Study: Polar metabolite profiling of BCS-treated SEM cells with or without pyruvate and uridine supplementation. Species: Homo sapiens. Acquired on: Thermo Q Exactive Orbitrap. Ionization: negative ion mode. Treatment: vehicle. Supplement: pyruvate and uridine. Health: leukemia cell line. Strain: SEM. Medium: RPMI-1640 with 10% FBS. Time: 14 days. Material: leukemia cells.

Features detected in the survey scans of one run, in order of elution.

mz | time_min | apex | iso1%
593.959 | 8.28 | 6.0e4 | -
353.053 | 8.30 | 1.3e6 | 11
333.062 | 8.30 | 1.9e5 | -
342.980 | 8.30 | 1.6e5 | -
319.994 | 8.30 | 1.4e5 | -
660.979 | 8.30 | 9.4e4 | -
512.041 | 8.30 | 7.2e4 | -
309.046 | 8.31 | 1.4e6 | 11
112.988 | 8.31 | 1.1e6 | -
281.051 | 8.31 | 1.0e6 | 10
334.059 | 8.31 | 6.5e5 | -
244.023 | 8.31 | 4.9e5 | -
352.056 | 8.31 | 3.7e5 | -
350.054 | 8.31 | 3.6e5 | -
124.988 | 8.31 | 3.0e5 | -
323.043 | 8.31 | 3.0e5 | 6
318.064 | 8.31 | 2.7e5 | -
317.032 | 8.31 | 2.4e5 | -
94.925 | 8.31 | 2.2e5 | -
239.003 | 8.31 | 1.9e5 | -
185.969 | 8.31 | 1.8e5 | -
513.024 | 8.31 | 1.7e5 | 11
643.005 | 8.31 | 1.5e5 | -
343.052 | 8.31 | 1.4e5 | -
273.073 | 8.31 | 1.4e5 | -
248.054 | 8.31 | 1.4e5 | -
346.059 | 8.31 | 1.3e5 | -
277.056 | 8.31 | 1.2e5 | -
356.999 | 8.31 | 8.2e4 | -
296.983 | 8.31 | 7.9e4 | -
273.025 | 8.31 | 7.8e4 | -
369.068 | 8.31 | 7.6e4 | -
305.032 | 8.31 | 7.3e4 | -
316.036 | 8.31 | 6.2e4 | -
289.037 | 8.33 | 5.9e5 | 6
362.054 | 8.33 | 4.8e5 | -
379.068 | 8.33 | 4.6e5 | -
257.981 | 8.33 | 3.7e5 | -
586.993 | 8.33 | 1.7e5 | -
361.057 | 8.33 | 1.3e5 | -
